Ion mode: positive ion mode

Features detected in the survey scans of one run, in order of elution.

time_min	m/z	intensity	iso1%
0.08	158.960	6.7e1	-
0.09	158.006	1.2e1	-
0.10	186.956	2.3e1	-
0.11	102.094	1.7e1	-
0.13	139.965	1.4e1	-
0.15	118.946	1.8e1	-
0.17	135.946	1.7e1	-
0.28	143.959	2.3e1	-
0.29	102.092	2.6e1	-
0.30	130.967	3.3e1	-
0.32	142.969	1.7e1	-
0.34	186.958	2.5e1	-
0.35	158.962	6.4e1	-
0.35	118.941	1.9e1	-
0.42	107.951	1.2e1	-
0.47	118.945	1.8e1	-
0.48	142.964	1.5e1	-
0.48	135.945	1.3e1	-
0.51	118.939	1.2e1	-
0.53	117.939	2.4e1	-
0.55	113.963	4.7e1	-
0.55	159.966	1.3e1	-
0.63	113.965	5.4e1	-
0.63	117.937	2.1e1	-
0.63	118.945	1.4e1	-
0.66	130.964	2.9e1	-
0.68	146.163	4.5e1	-
0.70	441.876	6.6e1	-
0.70	444.840	6.4e1	-
0.70	100.026	6.0e1	-
0.70	644.857	5.7e1	-
0.70	170.066	5.3e1	-
0.70	812.842	2.7e1	-
0.70	783.817	2.6e1	-
0.70	147.052	1.9e1	-
0.71	613.870	7.2e1	-
0.71	555.862	7.2e1	-
0.71	702.799	6.4e1	-
0.71	452.900	6.2e1	-
0.71	528.887	6.0e1	-
0.71	614.876	5.9e1	-
0.71	100.024	5.4e1	-
0.71	497.905	5.3e1	-
0.71	300.901	4.9e1	-
0.71	529.874	4.6e1	-
0.71	110.264	4.6e1	-
0.71	868.835	4.5e1	-
0.71	451.911	4.2e1	-
0.71	583.900	3.9e1	-
0.71	752.860	3.4e1	-
0.71	185.961	3.4e1	-
0.71	681.815	3.3e1	-
0.71	787.806	2.3e1	-
0.71	900.794	2.2e1	-
0.71	113.970	2.2e1	-
0.71	469.914	1.9e1	-
0.71	105.965	1.4e1	-
0.72	141.962	5.7e1	-
0.72	584.895	5.6e1	-
0.72	215.914	5.6e1	-
0.72	298.941	4.4e1	-
0.72	256.941	4.3e1	-
0.72	133.000	4.2e1	-
0.72	241.999	3.7e1	-
0.72	870.827	3.6e1	-
0.72	116.986	3.5e1	-
0.72	224.905	3.1e1	-
0.72	367.872	2.7e1	-
0.72	153.034	2.7e1	-
0.72	156.017	2.6e1	-
0.72	872.811	2.1e1	-
0.72	110.309	2.0e1	-
0.72	151.951	1.7e1	-
0.72	302.893	1.7e1	-
0.73	115.988	4.1e1	-
0.73	105.003	3.8e1	-
0.73	417.879	3.4e1	-
0.73	654.843	1.4e1	-
0.80	856.539	5.4e1	-
0.83	816.604	5.3e1	-
0.83	187.030	3.7e1	-
0.85	120.066	6.2e1	-
0.85	131.052	4.7e1	-
0.86	217.019	2.8e1	-
0.88	176.884	2.8e1	-
0.89	145.052	1.4e1	-
0.91	255.111	3.7e1	-
0.91	193.071	3.4e1	-
0.91	351.076	3.2e1	-
0.92	324.058	6.2e1	-
0.92	1227.360	3.2e1	-
0.93	685.237	7.2e1	-
0.93	738.150	7.2e1	-
0.93	146.093	6.0e1	-
0.93	337.087	5.8e1	-
0.93	645.173	4.6e1	-
0.93	115.041	4.3e1	-
0.93	175.114	4.3e1	-
0.93	187.107	4.1e1	-
0.93	525.657	3.4e1	-
0.93	143.034	1.6e1	-
0.94	134.047	7.2e1	-
0.94	448.167	4.9e1	-
0.94	175.110	4.5e1	-
0.94	462.189	4.3e1	-
0.95	739.167	4.7e1	-
0.95	836.128	3.2e1	-
0.95	451.055	2.0e1	-
0.95	806.177	1.7e1	-
0.96	275.987	2.8e1	-
0.96	1201.229	4.3e1	-
0.96	519.001	3.9e1	-
0.97	499.110	3.8e1	-
0.97	860.125	2.9e1	-
0.97	210.942	2.8e1	-
0.97	897.062	2.3e1	-
0.98	758.986	2.7e1	-
0.99	227.016	4.2e1	-
0.99	143.036	2.0e1	-
0.99	303.025	1.5e1	-
1.00	222.940	2.9e1	-
1.00	565.051	1.9e1	-
1.00	113.027	1.9e1	-
1.00	385.072	1.8e1	-
1.00	105.116	1.6e1	-
1.01	652.928	2.9e1	-
1.01	797.137	2.3e1	-
1.04	102.091	1.6e1	-
1.04	1201.240	1.5e1	-
1.05	463.067	3.4e1	-
1.05	475.168	1.7e1	-
1.06	396.028	3.7e1	-
1.06	335.068	2.2e1	-
1.06	489.192	2.1e1	-
1.06	113.963	1.3e1	-
1.07	261.042	4.1e1	-
1.07	396.038	3.7e1	-
1.07	145.049	1.6e1	-
1.07	184.073	2.0e1	-
1.07	165.053	1.4e1	-
1.08	102.051	1.4e1	-
1.10	230.990	3.1e1	-
1.10	141.962	1.4e1	-
1.11	322.969	1.7e1	-
1.12	189.041	2.2e1	-
1.12	123.044	2.1e1	-
1.12	157.014	3.5e1	-
1.13	322.973	2.6e1	-
1.13	134.043	2.5e1	-
1.13	463.061	1.6e1	-
1.15	205.956	2.1e1	-
1.15	490.178	1.4e1	-
1.15	306.006	1.2e1	-
1.18	261.045	2.7e1	-
1.18	123.050	2.2e1	-
1.18	165.057	2.1e1	-
1.21	265.014	2.2e1	-
1.22	113.965	1.8e1	-
1.22	138.054	1.3e1	-
1.23	363.002	6.5e1	-
1.23	325.043	6.1e1	-
1.25	141.957	2.5e1	-
1.25	143.032	2.2e1	-
1.26	139.003	1.7e1	-
1.28	134.047	2.2e1	-
1.29	383.078	5.8e1	-
1.29	138.057	1.5e1	-
1.29	277.104	5.4e1	-
1.29	514.128	5.0e1	-
1.29	257.563	1.8e1	-
1.29	102.088	1.4e1	-
1.31	152.057	6.0e1	-
1.31	275.989	2.6e1	-
1.31	102.059	1.3e1	-
1.32	115.040	3.7e1	-
1.32	112.051	3.4e1	-
1.32	338.099	1.5e1	-
1.33	146.091	7.3e1	-
1.33	136.062	6.2e1	-
1.33	124.041	3.7e1	-
1.33	261.050	3.2e1	-
1.34	113.967	2.1e1	-
1.34	127.037	2.0e1	-
1.34	157.012	3.9e1	-
1.34	148.060	3.8e1	-
1.34	393.984	2.8e1	-
1.35	277.037	7.2e1	-
1.35	396.031	1.9e1	-
1.35	263.956	1.7e1	-
1.36	111.013	2.0e1	-
1.38	102.092	1.3e1	-
1.39	165.055	3.6e1	-
1.39	143.037	1.3e1	-
1.39	275.998	1.2e1	-
1.40	134.039	2.0e1	-
1.41	113.963	2.4e1	-
1.42	130.966	1.3e1	-
1.43	247.038	1.9e1	-
1.43	158.958	1.7e1	-
1.43	115.035	1.4e1	-
1.44	104.054	3.9e1	-
1.44	431.951	1.5e1	-
1.45	141.960	2.9e1	-
1.45	118.087	1.7e1	-
1.47	125.024	6.8e1	-
1.47	227.016	6.8e1	-
1.47	320.142	2.2e1	-
1.47	123.008	2.0e1	-
1.48	222.060	5.7e1	-
1.48	247.132	4.1e1	-
1.48	447.014	1.7e1	-
1.48	451.989	1.6e1	-
1.49	674.186	2.6e1	-
1.49	588.060	1.5e1	-
1.50	215.016	4.4e1	-
1.50	406.149	4.3e1	-
1.50	189.124	3.9e1	-
1.50	391.980	3.3e1	-
1.50	588.073	2.4e1	-
1.51	157.014	7.0e1	-
1.51	147.028	5.0e1	-
1.51	248.032	3.9e1	-
1.51	175.026	3.7e1	-
1.51	187.107	3.3e1	-
1.51	201.955	3.0e1	-
1.51	589.069	2.1e1	-
1.51	116.069	1.3e1	-
1.51	314.980	1.5e1	-
1.52	287.983	1.8e1	-
1.53	188.090	1.6e1	-
1.54	175.112	1.7e1	-
1.56	130.965	1.5e1	-
1.56	113.967	2.3e1	-
1.56	102.092	1.9e1	-
1.61	128.954	1.9e1	-
1.62	229.151	2.5e1	-
1.66	113.963	2.5e1	-
1.67	129.018	1.7e1	-
1.69	141.960	5.3e1	-
1.72	229.158	1.6e1	-
1.73	136.077	1.5e1	-
1.73	166.062	2.8e1	-
1.73	124.043	2.0e1	-
1.74	644.167	1.2e1	-
1.75	182.081	6.6e1	-
1.75	141.957	5.3e1	-
1.75	381.083	2.0e1	-
1.76	186.951	1.5e1	-
1.78	117.936	1.7e1	-
1.78	127.037	1.3e1	-
1.78	697.094	1.4e1	-
1.79	514.129	7.1e1	-
1.79	130.049	7.0e1	-
1.79	323.081	6.0e1	34
1.79	158.960	3.6e1	-
1.79	385.081	3.1e1	-
1.79	645.167	3.0e1	-
1.79	696.080	2.5e1	-
1.79	128.952	2.0e1	-
1.79	337.093	1.7e1	-
1.79	515.141	1.4e1	-
1.80	514.124	5.9e1	-
1.80	313.568	1.6e1	-
1.80	102.089	1.5e1	-
1.81	219.133	1.4e1	-
1.82	297.104	1.2e1	-
1.84	229.157	7.2e1	-
1.84	189.958	2.4e1	-
1.86	524.200	3.2e1	-
1.86	213.125	1.9e1	-
1.86	102.093	1.5e1	-
1.88	355.077	6.8e1	-
1.88	152.058	5.6e1	-
1.88	119.048	4.4e1	-
1.88	298.565	3.6e1	28
1.88	189.953	3.1e1	-
1.88	213.976	2.2e1	-
1.88	616.160	2.0e1	-
1.89	275.013	3.0e1	-
1.89	328.150	2.3e1	-
1.89	241.155	6.5e1	-
1.89	279.102	1.9e1	-
1.90	145.013	1.3e1	-
1.93	169.011	3.6e1	-
1.94	252.076	2.0e1	-
1.95	133.106	5.7e1	-
1.98	219.135	4.8e1	-
1.98	247.126	3.7e1	-
1.99	311.124	2.4e1	-
1.99	165.050	1.7e1	-
1.99	613.167	1.6e1	-
2.00	649.222	1.7e1	-
2.00	186.958	1.7e1	-
2.01	116.071	3.5e1	-
2.01	780.306	3.1e1	-
2.04	133.105	7.2e1	-
2.04	447.202	1.3e1	-
2.06	307.080	1.6e1	-
2.07	241.155	3.7e1	-
2.07	143.118	1.4e1	-
2.08	141.960	5.9e1	-
2.11	184.061	2.4e1	-
2.11	347.111	1.7e1	-
2.13	102.091	2.2e1	-
2.15	158.962	6.9e1	-
2.15	203.139	3.1e1	-
2.15	123.041	1.3e1	-
2.16	478.118	3.3e1	-
2.18	481.105	6.3e1	-
2.19	128.951	3.4e1	-
2.20	569.146	3.8e1	-
2.21	130.969	3.2e1	-
2.23	299.076	1.5e1	-
2.27	296.128	3.8e1	-
2.27	358.208	1.9e1	-
2.27	177.104	1.4e1	-
2.29	141.961	4.6e1	-
2.29	120.081	1.3e1	-
2.30	540.124	3.2e1	-
2.31	286.142	3.8e1	-
2.33	130.966	3.8e1	-
2.33	128.955	3.8e1	-
2.34	331.188	1.5e1	-
2.35	314.176	2.0e1	-
2.35	554.718	1.3e1	-
2.36	166.083	1.6e1	-
2.36	162.021	1.6e1	-
2.38	459.205	2.7e1	-
2.38	158.003	1.4e1	-
2.40	179.050	3.0e1	-
2.40	215.139	2.5e1	-
2.40	535.120	2.4e1	-
2.40	111.025	1.4e1	-
2.41	305.120	3.2e1	-
2.42	121.084	2.0e1	-
2.44	111.021	1.6e1	-
2.45	281.113	2.1e1	-
2.45	130.047	1.2e1	-
2.46	145.931	1.3e1	-
2.48	128.951	3.5e1	-
2.49	116.072	3.9e1	-
2.51	215.142	1.6e1	-
2.53	319.144	1.4e1	-
2.54	103.053	6.0e1	-
2.54	135.102	1.5e1	-
2.55	107.051	2.6e1	-
2.55	338.104	4.0e1	-
2.55	452.171	2.9e1	-
2.56	745.377	4.5e1	-
2.58	137.061	3.9e1	-
2.58	111.018	1.6e1	-
2.60	102.089	1.5e1	-
2.60	332.182	2.6e1	-
2.61	295.130	3.4e1	-
2.61	290.164	1.9e1	-
2.62	384.011	2.1e1	-
2.63	404.155	3.1e1	-
2.64	369.999	5.0e1	-
2.64	137.022	1.9e1	-
2.65	261.042	4.8e1	-
2.65	155.034	3.3e1	-
2.65	227.106	3.2e1	-
2.65	195.121	3.0e1	-
2.65	132.101	1.9e1	-
2.66	382.174	3.5e1	-
2.67	123.045	1.3e1	-
2.68	111.022	1.7e1	-
2.70	308.096	5.2e1	-
2.70	102.092	1.5e1	-
2.71	272.160	1.6e1	-
2.72	290.169	4.2e1	-
2.72	331.200	2.1e1	-
2.73	173.128	3.8e1	-
2.73	132.104	1.6e1	-
2.74	247.121	1.9e1	-
2.75	360.209	2.4e1	-
2.77	159.028	4.5e1	-
2.77	331.002	3.4e1	-
2.77	516.234	3.2e1	-
2.78	120.086	1.7e1	-
2.79	158.000	1.4e1	-
2.81	128.951	4.0e1	-
2.82	130.968	4.4e1	-
2.82	155.002	1.7e1	-
2.84	259.045	5.5e1	-
2.84	132.102	4.7e1	-
2.87	599.193	1.6e1	-
2.89	363.162	2.9e1	-
2.89	158.007	1.9e1	-
2.90	477.220	1.5e1	-
2.91	247.131	5.7e1	-
2.91	111.018	1.8e1	-
2.92	319.136	6.0e1	-
2.93	243.136	6.6e1	-
2.93	342.215	5.8e1	-
2.93	314.182	2.6e1	-
2.93	261.151	2.5e1	-
2.93	335.106	4.3e1	-
2.94	229.154	3.3e1	-
2.94	158.002	1.4e1	-
